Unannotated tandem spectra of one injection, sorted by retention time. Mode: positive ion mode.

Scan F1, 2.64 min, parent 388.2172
strong (>30%): 231.0961 215.1384 213.0858 199.1060 197.1253 195.0717 189.1180 175.1177 147.1133 143.1172 132.1010 129.0661 110.0717 102.0566 86.0977
medium (5-30%): 267.1044 243.1324 221.1068 187.0702 185.0915 181.0951 173.0904 171.1121 167.0792 147.0739 141.0681 130.0851 129.1044

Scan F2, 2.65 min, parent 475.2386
strong (>30%): 345.1292 327.1194 229.1178
medium (5-30%): 346.1313 328.1177 260.1988 247.1280 241.0774 231.0955 230.1184 215.1004 203.1018 201.1226 187.1076 185.0889 157.0932 147.1109 129.1035
weak (<5%): 360.1397 358.1533 347.1366 243.1346 229.1541 216.0955 188.1033 187.1420 175.1143 118.0857

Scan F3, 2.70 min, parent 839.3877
strong (>30%): 839.3896
medium (5-30%): 667.3549 622.0402 502.2235 498.2240 491.2222 488.2777 447.1543 416.2557 366.1375 344.1406 327.1203 295.1681 272.1497 175.1171 138.0533
weak (<5%): 836.4119 577.7728 528.1897 488.1854 472.2426 346.1983 275.1006 234.1032 230.1201 201.0870 133.0317 127.0434

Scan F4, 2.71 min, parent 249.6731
strong (>30%): 175.1181
medium (5-30%): 195.1143 185.1066 176.1229 158.0934 140.0805 130.0967 116.0722 112.0863 110.0728 86.0980 84.0806
weak (<5%): 223.1300 200.1869 199.1762 191.1264 186.0918 183.1158 166.1005 159.0938 136.0805 133.0966 129.0672 124.0849 120.0774 117.0705 115.0902 114.0916

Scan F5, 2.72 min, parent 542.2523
strong (>30%): 251.1014 223.1070
medium (5-30%): 252.1073 234.1467 227.1046 224.1085 203.1003 187.1091 183.1496 136.0760 129.1038
weak (<5%): 540.2952 433.2350 373.1334 362.2055 355.1184 350.1746 345.1817 329.1743 288.1224 284.1599 235.1434 226.1174 213.0939 185.0928 133.0637 130.0804 102.0558

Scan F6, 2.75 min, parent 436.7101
strong (>30%): 239.1120 187.1072
medium (5-30%): 356.1914 338.1860 325.1856 317.1134 260.0804 240.1209 231.0986 221.1297 217.1332 212.0952 211.1122 191.1037 187.0723 186.0897 183.1126 181.0969 176.1039 173.1281 173.0927 169.1317 158.0930 145.0615 136.0754 120.0817 117.0676 110.0710

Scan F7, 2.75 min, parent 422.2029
strong (>30%): 120.0799
medium (5-30%): 267.1043 205.0867 191.1189 187.0681 177.1028 159.0927 158.0877 147.1155 136.0755 129.1040 121.0826 86.0984 84.0805
weak (<5%): 245.0846 239.1298 217.0828 214.1047 199.1151 182.0789 167.0802 147.0783 144.0813 141.0645 126.0564 110.0752 102.0521 101.0727

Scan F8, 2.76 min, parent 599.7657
strong (>30%): 366.1306 348.1176 136.0759
medium (5-30%): 562.2856 465.1951 433.2363 407.2280 367.1320 362.2033 349.1173 338.1372 263.1418 235.1442 234.1434 213.1234 203.0665 175.0686 137.0799
weak (<5%): 501.1980 466.2053 373.1298 345.1726 251.1034 236.1525 215.1376 187.1063 185.0615 147.1103

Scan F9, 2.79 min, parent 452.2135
strong (>30%): 136.0751
medium (5-30%): 390.2444 373.2194 348.1137 286.1371 272.1194 251.0940 237.1238 235.1428 235.1167 223.1085 217.0843 216.1374 215.1353 203.0661 189.0845 187.1010 175.1200 175.0701 173.0557 155.0827 145.0582 137.0791 130.0863 130.0521 129.1009 120.0785 102.0573

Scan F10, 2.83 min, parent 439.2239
strong (>30%): 396.1506 356.1449 267.1085 215.1379 143.1178 110.0715
medium (5-30%): 424.1465 397.1532 378.1379 355.1704 354.6727 354.1708 352.1946 334.1873 249.0970 239.1120 235.1168 227.1028 221.1029 217.1171 216.1426 199.1067 190.0963 171.1133 162.1028 156.0782 136.0764
weak (<5%): 268.1127

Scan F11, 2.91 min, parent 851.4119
strong (>30%): 851.4142 244.1653
medium (5-30%): 848.3625 622.0307 613.2662 608.2493 509.1854 491.1716 481.1727 442.2291 432.2037 426.2367 346.1254 343.2344 328.1173 310.1380 309.0951 284.1652 245.1705 244.1217 243.1400 233.1479 231.1673 229.1482 226.1563 215.1391 204.0837 197.1309

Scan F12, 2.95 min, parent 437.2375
strong (>30%): 136.0752
medium (5-30%): 251.1391 249.1596 221.1008 159.0909 158.0918 137.0810 129.1022 120.0789 116.0714 110.0715
weak (<5%): 250.1606 227.1007 204.1387 193.0968 185.1293 183.1106 175.1134 161.0924 147.1139 143.1194 140.0722 119.0483 114.0567 104.0566 102.0557 86.0960 84.0466

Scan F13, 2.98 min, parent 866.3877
strong (>30%): 866.3904 245.1849
medium (5-30%): 622.0280 538.2536 459.1903 458.1881 409.2036 330.1381 329.1434 262.1331 258.1036 240.0952 229.1559 201.0858 168.0660 84.0412
weak (<5%): 848.3859 606.2537 605.2554 470.2592 391.2000 366.1410 301.1545 260.1476 214.1192 199.1810 147.1105 129.0974

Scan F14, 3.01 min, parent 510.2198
strong (>30%): 201.0865 136.0763 120.0815
medium (5-30%): 292.1288 279.1170 278.1199 256.0984 255.1441 221.0957 217.0829 215.1375 203.1019 202.0827 197.1252 189.0824 187.1065 177.1048 175.1212 171.1096 171.0744 169.0966 155.1152 147.1092 130.0840 130.0478 121.0815 102.0559 84.0456

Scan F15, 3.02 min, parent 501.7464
strong (>30%): 245.0763 217.0804
medium (5-30%): 416.2616 328.1925 315.1295 258.1053 246.0759 244.0943 231.0905 229.1135 215.1387 215.1142 214.1211 201.1227 201.0871 200.1034 199.0725 187.1081 186.1255 185.1273 185.0903 183.1146 181.0611 175.1188 173.1264 147.0742 136.0703 102.0567

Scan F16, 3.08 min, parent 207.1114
strong (>30%): 110.0707 84.0833
medium (5-30%): 195.0842 180.0843 178.0646 175.1171 165.0733 162.0551 158.0935 148.0904 147.1150 146.0601 144.0857 143.0739 130.0911 130.0636 129.1037 129.0866 129.0676 120.0792 118.0601 115.0844 112.0927 112.0679 103.0580 102.0525 93.0475 83.0585

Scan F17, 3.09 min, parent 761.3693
strong (>30%): 761.3696 587.2679 549.2105 432.1367 375.1170 328.1823 213.1568 185.1627
medium (5-30%): 644.2821 569.2667 531.1945 488.2033 434.1865 416.1788 415.2169 413.1662 376.1198 359.1572 347.1591 342.1308 329.1436 317.1108 290.1359 260.0841 242.0737 215.1402 203.0681 175.1056

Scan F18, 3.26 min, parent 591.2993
strong (>30%): 345.1733 260.0876 229.1181 215.1404 203.0660 201.1227
medium (5-30%): 373.1664 358.1635 355.1579 330.1765 261.0936 258.1168 243.1313 233.1484 231.0944 228.1385 219.1313 217.0846 213.0859 203.1055 200.1386 197.1264 187.1094 173.0931 147.1148 143.1180 129.1003 86.0961

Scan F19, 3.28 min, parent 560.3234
strong (>30%): 342.1998 311.1347 243.1326 229.1150 215.1365 213.1590 201.1233 185.1637 185.0887 86.0960
medium (5-30%): 396.2227 338.0868 329.1461 312.1510 244.0923 242.1115 231.0985 224.1026 219.1340 213.1215 213.0851 212.1005 197.1293 187.1049 186.1670 173.1290 167.0784 157.0991

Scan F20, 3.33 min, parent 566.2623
strong (>30%): 547.1456 530.1377 529.1354 511.1237 499.1227 493.1134 481.1110 475.1080 469.1125 457.1133 451.0975 445.1082 433.0917 427.0997 409.0902 397.0914 391.0797 379.0819 349.0700 325.0695
medium (5-30%): 512.1267 494.1223 470.1153 439.0975 428.1089 415.1061 410.0962 380.0842

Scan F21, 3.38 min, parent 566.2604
strong (>30%): 547.1439 529.1304 511.1204 499.1203 493.1126 469.1079 457.1096 451.0981 445.1075 433.0909 427.1011 409.0898 397.0921 379.0793 201.0854
medium (5-30%): 530.1390 512.1263 481.1088 470.1227 463.1046 439.1002 428.1077 415.0975 403.0852 391.0752 380.0829 337.0676 325.0715

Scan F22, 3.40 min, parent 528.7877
strong (>30%): 230.1507 230.0771 229.1522 215.1389 187.1063
medium (5-30%): 526.2921 326.1709 315.2021 300.1834 298.1382 244.1273 229.1229 228.1356 228.1128 217.1172 213.1598 213.0504 211.1485 202.0839 201.1226 201.0860 197.1258 185.1608 175.1171 171.1139 136.0757 129.1016 86.0975

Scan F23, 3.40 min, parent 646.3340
strong (>30%): 646.3423 644.3746 556.2966 427.2507 413.1634 342.1263 314.1699 215.1377 185.1256
medium (5-30%): 529.3089 443.2245 431.1779 426.2331 415.1860 408.2182 399.2617 383.2257 356.2140 354.1697 332.1734 300.1519 243.1303 240.1283 229.1162 228.1382 219.0992 197.1283 173.1285

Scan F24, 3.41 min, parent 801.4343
strong (>30%): 600.3411 599.3343 581.3241 528.3039 486.2552 468.2405 415.2166 397.2068 203.1007
medium (5-30%): 801.4354 571.3420 529.2955 510.2887 500.3051 487.2582 416.2230 399.2607 398.2089 387.2225 357.2105 344.1775 326.1686 314.1694 286.1715 274.1357 243.1338 215.1371 201.0847

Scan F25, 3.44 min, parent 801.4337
strong (>30%): 600.3447 599.3401 581.3300 528.3043 486.2549 468.2450 415.2175 397.2087 286.1750 274.1374 203.1020
medium (5-30%): 571.3428 554.3179 529.3093 510.2926 500.3047 487.2595 416.2188 398.2107 385.2045 379.1957 357.2104 344.1809 326.1698 314.1701 243.1344 215.1384 173.0909

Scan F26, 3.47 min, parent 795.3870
strong (>30%): 463.2175 392.1779 229.1163 215.1369 201.1228 136.0746
medium (5-30%): 795.3857 778.3805 679.3079 678.3211 577.2528 549.2741 464.2208 450.1996 386.1931 350.1313 349.1465 333.1793 316.1495 315.1651 287.1315 235.1096 219.1310 216.0923 207.1155 203.1043 175.1205 129.0996

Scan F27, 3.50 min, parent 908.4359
strong (>30%): 506.2571
medium (5-30%): 908.4333 906.4808 905.4774 905.3815 521.2482 507.2625 489.2254 488.2462 390.1754 389.1814 385.1718 376.1471 286.0974 247.1401 246.1428 228.1282
weak (<5%): 906.4220 605.3354 508.2561 351.1591 344.1817 318.1122 261.1195 258.0972 204.0834 187.0744 168.0690

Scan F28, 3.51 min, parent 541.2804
strong (>30%): 187.1429
medium (5-30%): 539.2689 313.1888 275.1684 229.1531 216.1416 215.1385 188.1472 187.1116 136.0715 129.1007
weak (<5%): 480.1722 458.2271 322.1884 300.1928 295.1678 258.1446 257.1627 244.1283 230.1537 229.1147 228.1320 201.1286 200.1391 189.1450 169.0981 147.1133 130.0878

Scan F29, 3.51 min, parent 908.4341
strong (>30%): 506.2598
medium (5-30%): 906.4503 905.4064 774.3601 508.2507 507.2659 489.2302 488.2581 454.2241 403.1848 390.1550 389.1802 385.1785 375.1998 286.0990 261.1241 246.1450 233.1288 228.1298 207.0598 181.0630 168.0611
weak (<5%): 501.2750 500.2407 433.1907 358.1747 286.1292 242.1452

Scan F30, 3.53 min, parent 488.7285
strong (>30%): 120.0811
medium (5-30%): 458.2326 343.2084 276.1331 272.1725 255.1438 244.0922 231.1091 219.1117 215.1397 205.0968 201.1244 191.1159 187.1436 177.1012 175.1175 136.0756 121.0851
weak (<5%): 459.2398 344.2090 288.0797 277.1226 230.1482 229.1170 216.0952 200.1414 197.1263 129.0646

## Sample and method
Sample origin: Mus musculus
MS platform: maXis
Study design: Antibiotic-treated mice were gavaged with individual bile acids (glycocholic, taurocholic, tyrosocholic, or a phenylalanocholic/leucocholic/tyrosocholic mix) or vehicle. Tissues and blood from many body sites were profiled by LC-MS to map bile acid distribution.
Health: healthy
Material: ileum
Method: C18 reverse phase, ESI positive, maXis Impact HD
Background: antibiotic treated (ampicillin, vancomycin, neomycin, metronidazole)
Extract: methanol-water (7:3)
Treatment: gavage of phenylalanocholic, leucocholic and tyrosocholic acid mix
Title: Antibiotic Mice All Tissue
